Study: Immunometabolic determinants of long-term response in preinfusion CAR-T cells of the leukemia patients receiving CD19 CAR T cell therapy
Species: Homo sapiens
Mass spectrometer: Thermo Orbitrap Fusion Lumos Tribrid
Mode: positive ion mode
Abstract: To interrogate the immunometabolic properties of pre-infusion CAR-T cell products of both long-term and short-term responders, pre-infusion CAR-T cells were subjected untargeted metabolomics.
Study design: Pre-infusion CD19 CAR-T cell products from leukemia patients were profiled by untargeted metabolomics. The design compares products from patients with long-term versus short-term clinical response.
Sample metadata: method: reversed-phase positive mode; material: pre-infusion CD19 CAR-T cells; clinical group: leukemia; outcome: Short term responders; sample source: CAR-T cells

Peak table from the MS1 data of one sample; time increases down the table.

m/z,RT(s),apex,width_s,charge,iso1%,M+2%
202.0887,141,1.7e5,90,-,-,-
226.0426,141,3.3e5,86,-,-,-
228.0218,141,2.1e5,60,-,-,-
127.0389,142,7.9e5,18,-,-,-
126.0549,142,6.3e5,9,-,-,-
371.0656,142,2.0e5,21,-,-,-
188.0920,142,1.7e5,9,-,-,-
137.1324,142,1.3e6,6,-,-,-
135.9453,142,1.1e6,4,-,-,-
285.0097,142,8.7e5,181,-,-,-
229.0016,142,7.4e5,129,-,-,-
227.2190,142,6.5e5,134,-,-,-
139.0501,142,4.9e5,9,-,-,-
185.1901,142,2.5e5,47,-,-,-
245.2296,143,1.5e6,134,-,-,-
113.9636,144,8.0e5,27,-,-,-
446.1206,144,8.5e5,181,-,-,-
124.0393,144,7.4e5,15,-,-,-
125.0363,145,7.4e5,12,-,-,-
140.0704,145,1.8e5,6,-,-,-
118.9426,145,1.4e6,11,-,-,-
136.9531,145,5.4e5,123,-,-,-
481.8173,145,1.6e5,13,-,-,-
359.0643,148,3.2e5,129,-,-,-
178.2835,149,3.5e5,7,-,-,-
129.0546,149,2.2e5,85,-,-,-
176.9807,149,1.8e5,26,-,-,-
118.9426,150,1.3e6,5,-,-,-
113.9636,150,8.0e5,8,-,-,-
137.1324,150,1.2e6,8,-,-,-
371.0736,150,5.2e5,180,-,-,-
355.0441,150,1.7e5,52,-,-,-
127.0753,151,3.2e5,101,-,-,-
213.9227,151,1.9e5,30,-,-,-
164.9480,152,3.0e5,40,-,-,-
146.9376,152,2.0e5,80,-,-,-
135.9453,153,1.1e6,15,-,-,-
127.0390,153,7.7e5,8,-,-,-
138.0549,153,3.2e5,118,-,-,-
286.9890,153,2.9e5,131,-,-,-
